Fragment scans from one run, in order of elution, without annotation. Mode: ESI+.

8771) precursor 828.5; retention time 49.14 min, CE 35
```text
353.4	3
502.4	6
520.3	5
548.3	10
566.3	10
613.5	9
665.6	10
666.7	4
755.6	5
772.6	5
792.7	3
796.3	100
809.5	11
810.3	10
```

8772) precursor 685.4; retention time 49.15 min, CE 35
```text
545.6	8
546.5	13
668.6	61
669.4	100
```

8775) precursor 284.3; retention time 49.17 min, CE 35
```text
88.1	90
97.0	12
102.1	100
107.1	12
116.1	46
130.1	26
144.2	17
158.2	22
172.2	31
186.3	30
200.2	34
214.1	24
228.4	27
242.2	16
```

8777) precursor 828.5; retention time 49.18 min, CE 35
```text
502.3	11
548.3	11
566.3	11
613.3	4
663.7	5
664.5	8
665.6	14
666.7	6
683.0	4
687.3	6
791.7	4
796.5	100
809.6	8
810.5	19
```

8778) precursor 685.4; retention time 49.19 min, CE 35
```text
545.4	5
546.4	12
668.3	37
669.3	100
```

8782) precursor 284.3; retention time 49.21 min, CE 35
```text
88.0	85
100.1	11
102.1	100
116.2	45
130.1	26
144.2	22
158.2	21
172.2	30
186.3	36
200.2	34
214.2	32
228.3	24
242.4	15
284.4	18
```

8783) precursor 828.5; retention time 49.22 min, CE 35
```text
502.4	12
548.5	6
566.4	5
613.5	9
664.8	8
665.5	10
666.5	4
729.4	4
769.4	4
772.7	4
791.5	8
796.4	100
809.6	11
810.6	17
```

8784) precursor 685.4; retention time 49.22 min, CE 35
```text
545.4	6
546.5	14
668.5	38
669.4	100
```

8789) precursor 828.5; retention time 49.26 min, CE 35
```text
421.1	4
502.4	16
520.3	8
548.2	15
566.3	10
573.3	5
664.2	14
665.4	13
666.6	10
686.2	4
791.6	6
796.5	100
809.7	23
810.6	34
```

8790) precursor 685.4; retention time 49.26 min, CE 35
```text
545.7	5
546.4	13
668.5	21
669.4	100
```

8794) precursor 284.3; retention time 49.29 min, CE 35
```text
88.0	90
97.1	14
102.1	100
116.1	46
130.1	21
144.1	15
158.2	16
172.2	22
186.3	33
200.2	31
214.3	33
228.3	31
242.3	13
266.2	13
```

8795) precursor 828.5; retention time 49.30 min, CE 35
```text
502.5	10
520.4	7
548.3	12
566.4	8
648.5	5
664.6	8
665.5	14
666.4	9
686.4	5
724.7	5
792.3	10
796.4	100
809.4	10
810.4	19
```

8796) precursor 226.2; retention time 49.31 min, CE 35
```text
92.0	5
134.1	47
148.1	4
149.1	13
170.1	100
211.2	5
226.2	31
```

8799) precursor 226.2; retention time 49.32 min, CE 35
```text
92.0	5
134.1	44
148.1	4
149.2	10
170.1	100
211.2	5
226.2	32
```

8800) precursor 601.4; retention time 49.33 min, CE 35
```text
221.2	19
222.2	7
301.3	6
393.4	10
394.3	10
416.4	6
421.3	5
491.6	8
492.5	11
509.4	15
510.5	27
566.4	11
583.4	40
584.4	100
```

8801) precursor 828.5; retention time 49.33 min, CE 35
```text
520.3	10
548.4	15
566.4	9
573.4	7
613.3	9
663.7	9
665.0	9
665.7	6
666.6	8
769.4	5
792.2	5
796.5	100
809.4	8
810.5	16
```

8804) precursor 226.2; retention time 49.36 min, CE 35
```text
92.0	6
134.1	51
135.1	5
148.1	5
149.1	12
170.1	100
171.1	14
211.1	5
226.2	55
```

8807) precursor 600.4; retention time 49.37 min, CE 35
```text
221.1	56
222.2	14
247.2	9
365.4	9
392.3	12
414.7	11
415.3	100
419.3	21
442.4	23
507.5	12
508.4	29
581.3	16
582.4	77
583.3	9
```

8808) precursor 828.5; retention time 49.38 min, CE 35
```text
502.3	9
520.0	5
520.7	10
548.5	7
613.2	5
645.6	4
664.8	11
665.7	9
666.6	4
769.4	4
791.5	6
792.5	10
796.4	100
810.3	28
```

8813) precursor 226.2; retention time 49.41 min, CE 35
```text
92.0	4
93.2	3
134.1	29
135.1	33
148.2	4
149.1	9
150.2	12
170.1	31
171.1	100
212.2	8
```

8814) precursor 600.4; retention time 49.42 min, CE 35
```text
221.1	39
222.2	15
299.1	7
390.5	6
391.4	13
415.3	100
419.4	8
442.4	17
507.2	8
508.5	20
564.5	11
581.2	7
582.4	49
583.3	15
```

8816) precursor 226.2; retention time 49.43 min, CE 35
```text
92.1	6
134.1	51
135.2	5
148.2	4
149.1	8
170.1	100
171.2	14
211.2	6
226.2	53
```

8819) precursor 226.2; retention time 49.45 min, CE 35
```text
92.1	4
93.0	3
134.1	28
135.1	33
149.1	8
150.1	10
170.1	31
171.1	100
212.1	7
```

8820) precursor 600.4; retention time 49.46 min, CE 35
```text
221.1	55
222.2	17
352.2	13
391.2	15
392.3	13
414.7	17
415.4	100
419.2	15
442.3	23
507.3	12
508.4	34
581.7	23
582.5	50
583.2	18
```

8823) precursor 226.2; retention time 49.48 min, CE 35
```text
92.1	5
134.1	46
148.2	5
149.1	12
170.1	100
211.2	6
226.2	30
```

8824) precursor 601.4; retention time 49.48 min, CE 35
```text
221.1	25
222.2	10
223.2	6
301.3	6
302.3	5
393.2	9
394.3	12
421.2	6
492.4	18
509.3	20
510.4	46
566.4	19
583.9	61
584.5	100
```

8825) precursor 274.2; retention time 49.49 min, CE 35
```text
103.0	8
105.0	75
170.0	13
182.1	100
183.2	7
196.2	15
197.1	23
259.2	5
274.2	23
```

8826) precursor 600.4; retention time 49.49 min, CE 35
```text
221.1	50
222.3	14
392.3	14
415.2	100
419.3	14
442.3	17
507.5	15
508.4	40
520.4	13
564.4	12
581.4	12
582.4	58
583.3	16
585.6	15
```

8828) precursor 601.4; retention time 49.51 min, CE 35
```text
221.2	20
287.3	4
393.3	8
415.2	9
442.5	5
491.3	15
508.5	6
509.3	20
520.3	11
521.3	5
565.4	6
581.4	5
583.3	100
584.4	11
```

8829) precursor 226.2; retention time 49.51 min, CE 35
```text
92.1	5
134.1	47
148.1	4
149.2	11
170.1	100
211.1	7
226.2	33
```

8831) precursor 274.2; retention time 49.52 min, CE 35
```text
103.1	7
105.1	83
106.1	4
170.1	12
182.1	100
183.1	11
196.2	16
197.2	19
259.2	5
274.2	24
```

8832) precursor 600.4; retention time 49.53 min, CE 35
```text
221.2	59
222.2	18
352.3	11
391.3	14
392.4	14
402.4	10
415.2	100
419.2	17
442.4	15
508.4	34
520.4	10
581.5	20
582.5	52
583.2	12
```

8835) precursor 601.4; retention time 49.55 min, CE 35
```text
221.1	27
222.1	14
287.4	6
393.3	11
394.3	14
421.3	7
491.2	11
492.5	24
509.4	22
510.4	39
565.8	7
566.5	12
583.9	79
584.5	100
```

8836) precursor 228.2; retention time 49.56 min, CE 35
```text
74.0	11
88.0	100
89.1	38
102.0	83
103.1	48
116.1	28
117.2	24
130.2	12
131.1	18
144.3	8
159.2	12
173.2	11
187.2	8
211.1	8
```

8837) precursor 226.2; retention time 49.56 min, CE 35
```text
92.1	4
134.1	45
148.1	4
149.1	11
170.1	100
211.2	6
226.2	31
```

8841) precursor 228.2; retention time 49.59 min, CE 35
```text
70.9	6
74.1	9
88.0	100
89.1	42
102.1	71
103.0	43
116.0	34
117.2	21
130.2	13
131.2	11
145.1	9
159.3	9
173.3	9
187.2	8
```

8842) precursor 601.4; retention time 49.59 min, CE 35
```text
221.2	16
222.2	10
301.3	5
393.4	11
394.3	12
416.4	5
491.3	5
492.4	15
509.4	14
510.5	30
565.8	4
566.5	9
583.5	30
584.4	100
```

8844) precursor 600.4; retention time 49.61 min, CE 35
```text
221.1	47
222.1	10
352.3	8
391.3	15
392.4	12
415.2	100
428.4	10
442.3	19
507.8	16
508.5	25
520.3	8
564.2	10
581.7	17
582.6	60
```

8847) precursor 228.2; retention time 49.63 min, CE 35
```text
74.1	16
88.0	100
89.0	36
102.1	83
103.2	48
116.1	28
117.1	28
130.2	13
131.1	17
144.2	10
145.2	12
159.2	11
173.3	7
187.1	12
```

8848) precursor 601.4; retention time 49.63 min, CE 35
```text
221.2	20
222.3	6
300.4	5
393.4	7
394.4	11
417.3	5
491.5	8
492.4	9
509.3	18
510.5	28
565.7	5
566.5	12
583.6	44
584.5	100
```

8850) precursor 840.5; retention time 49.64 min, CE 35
```text
521.2	9
537.5	5
561.3	6
701.4	11
806.5	4
823.4	56
824.4	100
```

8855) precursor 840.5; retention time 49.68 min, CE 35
```text
521.4	4
536.4	4
537.8	3
546.3	4
561.5	8
782.7	5
823.5	100
824.5	80
```

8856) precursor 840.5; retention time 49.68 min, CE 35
```text
521.3	5
535.5	4
536.5	5
545.4	3
561.3	8
658.6	4
752.4	3
781.8	6
782.4	4
822.5	59
823.5	100
```

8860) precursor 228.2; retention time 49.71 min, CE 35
```text
71.1	8
74.0	14
88.1	100
89.1	41
102.1	85
103.1	42
116.2	36
117.1	20
130.1	12
131.2	13
144.2	8
145.2	14
158.1	9
173.3	14
```

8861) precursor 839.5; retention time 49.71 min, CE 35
```text
521.3	12
528.4	4
535.4	7
536.2	9
545.3	4
546.4	6
547.4	6
561.5	9
569.4	4
639.4	4
700.5	4
781.6	8
822.4	87
823.5	100
```

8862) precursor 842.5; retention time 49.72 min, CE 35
```text
529.1	4
534.4	3
535.3	6
536.6	4
561.5	7
782.3	4
783.3	5
806.4	3
823.4	75
824.4	100
```

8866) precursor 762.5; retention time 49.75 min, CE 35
```text
589.4	24
621.4	100
730.3	61
```

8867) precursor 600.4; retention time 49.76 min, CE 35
```text
221.2	47
222.2	11
391.4	11
392.4	11
415.2	100
419.5	9
428.4	8
442.4	20
507.3	10
508.4	28
564.5	10
581.5	10
582.5	67
583.2	17
```

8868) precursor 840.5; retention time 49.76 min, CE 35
```text
521.4	10
561.4	11
701.4	9
782.5	3
805.6	3
806.3	4
823.4	72
824.5	100
```

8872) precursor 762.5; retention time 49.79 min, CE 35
```text
589.4	24
621.4	100
730.2	61
```

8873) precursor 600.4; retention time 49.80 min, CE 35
```text
221.1	65
222.3	23
390.5	14
391.2	21
392.5	27
415.2	95
419.3	27
428.5	13
442.2	20
507.6	17
508.4	41
581.5	19
582.4	100
583.3	25
```

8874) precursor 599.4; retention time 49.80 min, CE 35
```text
203.2	10
207.2	10
221.1	97
247.2	10
299.3	18
365.3	20
391.3	46
419.3	23
427.3	17
453.3	9
507.4	56
543.3	12
563.5	21
581.4	100
```

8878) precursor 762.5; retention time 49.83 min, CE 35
```text
589.4	24
621.4	100
730.2	60
```

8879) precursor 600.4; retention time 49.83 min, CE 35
```text
211.1	14
221.2	72
222.2	28
352.3	17
366.3	14
392.5	30
415.2	91
419.4	23
420.3	22
428.5	21
508.4	48
564.4	21
582.5	100
583.3	40
```

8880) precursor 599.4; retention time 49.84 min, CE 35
```text
203.2	9
221.1	94
247.2	9
287.0	10
299.3	16
365.2	8
391.4	48
419.4	17
427.4	20
441.4	9
507.4	44
543.2	12
563.5	13
581.4	100
```

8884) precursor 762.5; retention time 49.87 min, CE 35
```text
589.3	22
621.3	100
730.3	59
```

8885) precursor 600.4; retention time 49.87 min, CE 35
```text
221.2	80
222.3	30
366.2	18
392.4	27
415.2	47
420.5	23
427.8	19
442.2	18
507.4	20
508.4	16
564.7	18
582.2	100
583.5	29
585.6	17
```

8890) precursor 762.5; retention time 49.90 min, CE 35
```text
589.4	23
621.4	100
730.3	64
```

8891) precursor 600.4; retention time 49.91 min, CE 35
```text
221.1	64
222.3	38
352.4	21
392.3	33
415.3	31
419.6	35
420.4	21
507.5	26
508.5	36
543.5	16
581.4	17
582.5	100
583.4	37
584.9	18
```

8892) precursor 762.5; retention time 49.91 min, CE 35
```text
589.4	19
590.4	7
621.4	100
622.5	27
730.2	63
731.2	17
```

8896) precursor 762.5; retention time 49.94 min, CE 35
```text
589.4	23
621.4	100
730.2	65
```

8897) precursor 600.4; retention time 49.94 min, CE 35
```text
209.4	17
221.1	72
222.2	28
352.3	25
366.4	16
391.3	22
392.3	33
442.4	30
508.4	60
543.5	20
564.3	23
581.8	21
582.4	100
583.5	26
```

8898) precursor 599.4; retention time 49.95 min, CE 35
```text
203.2	15
209.1	12
221.2	100
299.3	21
361.2	12
365.4	15
391.4	67
419.3	33
427.5	32
507.3	53
525.5	16
543.3	11
563.5	12
581.3	90
```

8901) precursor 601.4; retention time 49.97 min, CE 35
```text
221.2	15
222.2	10
301.3	6
375.3	4
378.5	5
393.4	6
394.3	12
492.4	19
509.4	10
510.5	29
565.8	5
566.5	12
583.5	29
584.4	100
```

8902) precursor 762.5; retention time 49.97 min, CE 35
```text
589.4	24
621.4	100
730.2	60
```

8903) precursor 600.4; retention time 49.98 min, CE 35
```text
208.1	21
221.1	76
222.1	21
374.0	23
391.2	27
392.4	37
419.4	20
442.4	36
508.5	42
542.6	21
546.1	16
564.3	17
582.2	100
583.3	21
```

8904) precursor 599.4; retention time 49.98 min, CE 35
```text
203.2	11
209.2	9
221.1	98
365.0	21
377.3	12
391.2	51
419.4	25
427.3	17
441.4	21
453.3	11
507.4	57
543.4	10
563.6	10
581.4	100
```

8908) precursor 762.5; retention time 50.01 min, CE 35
```text
589.3	22
621.3	100
730.2	65
```

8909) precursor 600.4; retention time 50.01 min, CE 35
```text
221.2	70
222.2	36
352.1	19
391.6	15
392.3	24
402.3	20
419.4	29
420.4	28
428.4	17
508.4	22
564.4	24
581.9	21
582.6	100
585.5	15
```

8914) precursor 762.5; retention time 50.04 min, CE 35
```text
589.4	21
621.4	100
730.2	61
```

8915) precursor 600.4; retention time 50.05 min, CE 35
```text
221.2	74
222.1	32
352.4	16
374.5	21
391.3	30
392.4	47
432.5	17
442.2	23
508.4	66
520.4	19
542.0	16
542.9	33
581.8	24
582.5	100
```

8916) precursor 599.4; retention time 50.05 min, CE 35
```text
221.2	94
299.2	18
325.3	11
365.1	14
373.3	15
377.3	12
391.4	44
419.5	25
427.4	32
507.2	65
525.3	14
543.3	17
563.4	11
581.5	100
```

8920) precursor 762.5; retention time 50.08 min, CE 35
```text
589.4	24
621.4	100
730.2	68
```

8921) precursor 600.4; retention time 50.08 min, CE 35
```text
207.1	16
221.0	71
222.2	29
352.2	15
391.4	15
392.4	47
420.4	14
442.4	19
508.5	29
542.2	14
564.1	30
582.5	100
583.4	19
585.6	14
```

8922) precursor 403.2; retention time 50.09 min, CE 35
```text
268.9	3
273.1	6
328.9	100
361.1	8
```

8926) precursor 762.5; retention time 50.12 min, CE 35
```text
589.4	23
621.4	100
730.2	63
```

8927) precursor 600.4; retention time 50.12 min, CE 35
```text
221.3	42
222.2	34
247.2	12
299.5	18
344.4	12
377.3	22
392.3	21
419.5	22
431.6	13
442.4	13
462.5	14
507.3	14
508.4	41
582.4	100
```

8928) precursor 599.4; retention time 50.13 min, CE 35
```text
221.2	85
235.3	9
299.3	9
365.3	13
377.3	16
391.3	41
419.4	30
427.3	15
441.4	10
507.3	34
543.4	9
557.5	8
563.4	11
581.5	100
```

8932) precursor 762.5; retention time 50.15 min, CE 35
```text
589.4	23
621.4	100
730.3	63
```

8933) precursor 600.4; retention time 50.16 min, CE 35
```text
221.1	56
222.2	20
247.4	21
287.3	16
352.2	22
378.2	17
392.3	26
418.7	19
442.4	30
508.3	29
542.5	23
564.5	18
582.3	100
585.6	20
```

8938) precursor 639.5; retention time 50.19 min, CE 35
```text
269.3	3
285.2	5
287.4	5
335.3	13
337.3	9
359.4	4
361.3	4
529.4	14
541.5	4
547.5	45
555.5	7
565.3	16
603.5	6
621.5	100
```

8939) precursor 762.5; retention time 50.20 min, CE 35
```text
589.4	23
621.4	100
730.2	61
```

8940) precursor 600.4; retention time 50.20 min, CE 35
```text
221.1	56
222.3	15
366.3	17
391.2	26
392.4	28
402.2	28
419.3	22
428.3	19
442.4	19
508.2	39
544.4	15
564.3	14
582.5	100
583.4	16
```

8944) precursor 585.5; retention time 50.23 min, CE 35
```text
307.3	3
309.3	4
335.4	6
461.5	4
463.4	4
475.4	17
487.5	6
493.4	42
501.4	7
511.5	15
515.5	5
529.5	7
549.5	8
567.4	100
```

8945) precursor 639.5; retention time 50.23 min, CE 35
```text
285.3	6
287.3	6
335.4	12
337.3	7
359.3	5
361.4	5
501.5	3
527.4	4
529.4	14
547.4	49
555.4	6
565.4	15
603.6	6
621.4	100
```

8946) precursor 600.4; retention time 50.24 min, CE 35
```text
221.2	48
222.2	15
247.1	11
352.3	10
378.4	17
391.3	16
419.3	19
500.3	9
508.2	15
524.4	13
542.4	21
564.4	22
582.4	100
583.4	14
```

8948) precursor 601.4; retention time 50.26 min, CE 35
```text
209.2	7
221.2	28
301.3	7
393.3	9
419.4	7
491.4	17
508.5	7
509.4	28
520.3	8
565.4	12
581.5	10
582.6	21
583.4	100
584.4	12
```

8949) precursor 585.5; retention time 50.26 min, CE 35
```text
309.2	6
335.3	5
337.3	5
461.5	6
475.4	17
487.4	5
492.7	9
493.4	38
501.5	6
511.5	16
515.4	5
529.5	7
549.5	7
567.4	100
```

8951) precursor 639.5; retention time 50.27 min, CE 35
```text
285.3	10
287.4	7
335.2	12
337.4	9
359.3	5
501.4	5
529.5	14
547.5	49
555.4	9
565.4	16
569.5	5
603.5	7
621.0	9
621.6	100
```

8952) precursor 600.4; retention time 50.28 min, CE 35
```text
221.2	40
222.3	27
287.3	20
377.3	16
378.2	20
392.2	24
420.4	21
432.4	22
508.4	44
542.4	27
564.4	20
581.9	32
582.5	100
583.3	30
```

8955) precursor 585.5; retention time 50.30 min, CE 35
```text
335.3	7
461.4	8
475.5	18
487.4	7
489.4	6
492.8	6
493.4	42
501.4	6
511.5	21
515.5	6
529.4	6
549.4	9
566.8	12
567.6	100
```

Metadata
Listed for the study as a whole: Physcomitrium patens, blank sample
Instrument: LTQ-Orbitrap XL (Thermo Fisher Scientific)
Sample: treatment: 14C treatment; organism: Physcomitrium patens; strain: Gransden; tissue: gametophore
Dataset: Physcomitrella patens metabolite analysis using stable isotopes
